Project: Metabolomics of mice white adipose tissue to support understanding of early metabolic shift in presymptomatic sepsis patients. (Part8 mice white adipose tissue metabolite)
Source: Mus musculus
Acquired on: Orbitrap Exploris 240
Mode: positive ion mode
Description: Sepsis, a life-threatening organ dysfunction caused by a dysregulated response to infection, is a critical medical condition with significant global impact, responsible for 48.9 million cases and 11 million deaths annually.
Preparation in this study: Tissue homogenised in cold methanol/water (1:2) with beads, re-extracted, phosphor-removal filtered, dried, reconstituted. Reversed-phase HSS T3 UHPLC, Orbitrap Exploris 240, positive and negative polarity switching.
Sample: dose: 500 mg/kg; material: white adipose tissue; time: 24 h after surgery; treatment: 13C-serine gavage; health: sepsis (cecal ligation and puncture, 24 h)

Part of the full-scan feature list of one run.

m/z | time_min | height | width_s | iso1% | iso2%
121.050 | 7.24 | 4.3e5 | 3 | - | -
101.060 | 7.24 | 3.8e5 | 7 | - | -
98.984 | 7.24 | 3.2e5 | 3 | - | -
687.433 | 7.24 | 2.3e5 | 3 | 85 | -
131.107 | 7.24 | 1.6e5 | 3 | - | -
235.154 | 7.24 | 1.6e5 | 3 | - | -
179.064 | 7.24 | 1.6e5 | 17 | - | -
356.254 | 7.26 | 2.5e5 | 5 | - | -
771.938 | 7.26 | 1.6e5 | 3 | - | -
613.429 | 7.27 | 1.2e6 | 3 | - | -
753.426 | 7.27 | 2.4e5 | 3 | - | -
747.428 | 7.27 | 2.0e5 | 3 | - | -
753.476 | 7.27 | 1.6e5 | 3 | - | -
163.060 | 7.28 | 1.0e6 | 4 | - | -
181.071 | 7.28 | 9.9e5 | 3 | - | -
88.021 | 7.28 | 7.6e5 | 3 | - | -
189.037 | 7.28 | 4.5e5 | 3 | - | -
179.961 | 7.28 | 3.7e5 | 3 | - | -
601.692 | 7.28 | 3.3e5 | 3 | - | -
167.055 | 7.28 | 3.0e5 | 3 | - | -
697.061 | 7.28 | 2.9e5 | 3 | 132 | -
149.045 | 7.28 | 2.7e5 | 3 | - | -
133.065 | 7.28 | 2.5e5 | 3 | - | -
707.062 | 7.28 | 2.0e5 | 3 | - | -
193.122 | 7.28 | 1.8e5 | 6 | - | -
151.112 | 7.29 | 1.2e6 | 4 | - | -
107.085 | 7.29 | 1.0e6 | 4 | - | -
133.101 | 7.29 | 9.3e5 | 3 | - | -
203.128 | 7.29 | 9.0e5 | 3 | - | -
223.130 | 7.29 | 8.9e5 | 4 | - | -
189.112 | 7.29 | 8.7e5 | 3 | - | -
725.379 | 7.29 | 7.9e5 | 3 | 110 | -
171.102 | 7.29 | 7.2e5 | 3 | - | -
93.070 | 7.29 | 6.5e5 | 4 | - | -
265.035 | 7.29 | 6.5e5 | 3 | - | -
168.138 | 7.29 | 4.9e5 | 3 | - | -
202.144 | 7.29 | 4.2e5 | 3 | - | -
217.143 | 7.29 | 4.1e5 | 3 | - | -
183.102 | 7.29 | 3.9e5 | 11 | - | -
165.127 | 7.29 | 2.7e5 | 3 | - | -
125.096 | 7.29 | 2.6e5 | 7 | - | -
142.123 | 7.29 | 2.3e5 | 3 | - | -
227.022 | 7.30 | 4.5e5 | 3 | - | -
824.444 | 7.30 | 3.4e5 | 3 | - | -
143.107 | 7.30 | 1.4e5 | 3 | - | -
179.107 | 7.31 | 8.6e5 | 5 | - | -
204.105 | 7.31 | 6.0e5 | 3 | - | -
895.182 | 7.31 | 4.6e5 | 3 | - | -
301.041 | 7.31 | 4.3e5 | 4 | - | -
671.140 | 7.32 | 1.4e6 | 3 | 108 | -
155.107 | 7.32 | 1.1e6 | 4 | - | -
185.116 | 7.32 | 6.5e5 | 5 | - | -
83.085 | 7.32 | 5.0e5 | 4 | - | -
195.138 | 7.32 | 2.8e5 | 5 | - | -
195.099 | 7.33 | 5.4e5 | 4 | - | -
173.117 | 7.33 | 5.3e5 | 5 | - | -
154.123 | 7.33 | 4.1e5 | 3 | - | -
187.133 | 7.33 | 2.7e5 | 3 | - | -
158.027 | 7.33 | 1.8e5 | 19 | - | -
358.270 | 7.34 | 6.0e5 | 4 | - | -
607.598 | 7.34 | 4.1e5 | 3 | - | -
383.264 | 7.34 | 3.1e5 | 5 | - | -
104.963 | 7.34 | 2.0e5 | 24 | - | -
693.148 | 7.35 | 8.6e5 | 3 | - | -
693.399 | 7.35 | 6.1e5 | 3 | - | -
198.149 | 7.37 | 1.4e6 | 3 | - | -
155.016 | 7.37 | 8.4e5 | 3 | - | -
222.056 | 7.37 | 4.7e5 | 3 | - | -
177.127 | 7.38 | 9.4e5 | 3 | - | -
838.470 | 7.38 | 7.2e5 | 3 | 192 | -
283.030 | 7.38 | 6.6e5 | 5 | - | -
186.149 | 7.38 | 5.3e5 | 6 | - | -
236.907 | 7.38 | 2.3e5 | 7 | - | -
89.071 | 7.39 | 1.3e6 | 3 | - | -
90.977 | 7.39 | 2.6e5 | 13 | - | -
207.159 | 7.40 | 1.3e6 | 3 | - | -
222.146 | 7.40 | 1.3e6 | 3 | - | -
183.138 | 7.40 | 1.2e6 | 4 | - | -
201.149 | 7.40 | 6.5e5 | 3 | - | -
165.127 | 7.40 | 4.8e5 | 3 | - | -
839.813 | 7.40 | 2.8e5 | 4 | - | -
225.043 | 7.41 | 1.4e6 | 4 | - | -
243.088 | 7.41 | 1.2e6 | 3 | - | -
289.212 | 7.41 | 1.1e6 | 3 | - | -
746.680 | 7.41 | 1.0e6 | 3 | - | -
95.085 | 7.41 | 1.0e6 | 4 | - | -
597.746 | 7.41 | 9.6e5 | 3 | - | -
597.946 | 7.41 | 9.3e5 | 3 | - | -
147.080 | 7.41 | 9.0e5 | 3 | - | -
165.091 | 7.41 | 7.1e5 | 5 | - | -
265.070 | 7.41 | 7.1e5 | 3 | - | -
597.545 | 7.41 | 5.9e5 | 3 | - | -
861.762 | 7.41 | 3.2e5 | 3 | - | -
766.915 | 7.43 | 1.3e6 | 4 | - | -
261.127 | 7.43 | 1.0e6 | 3 | - | -
739.596 | 7.43 | 9.1e5 | 3 | - | -
910.847 | 7.43 | 8.3e5 | 3 | - | -
798.640 | 7.43 | 8.0e5 | 3 | - | -
796.685 | 7.43 | 6.7e5 | 4 | - | -
911.185 | 7.43 | 4.9e5 | 3 | - | -
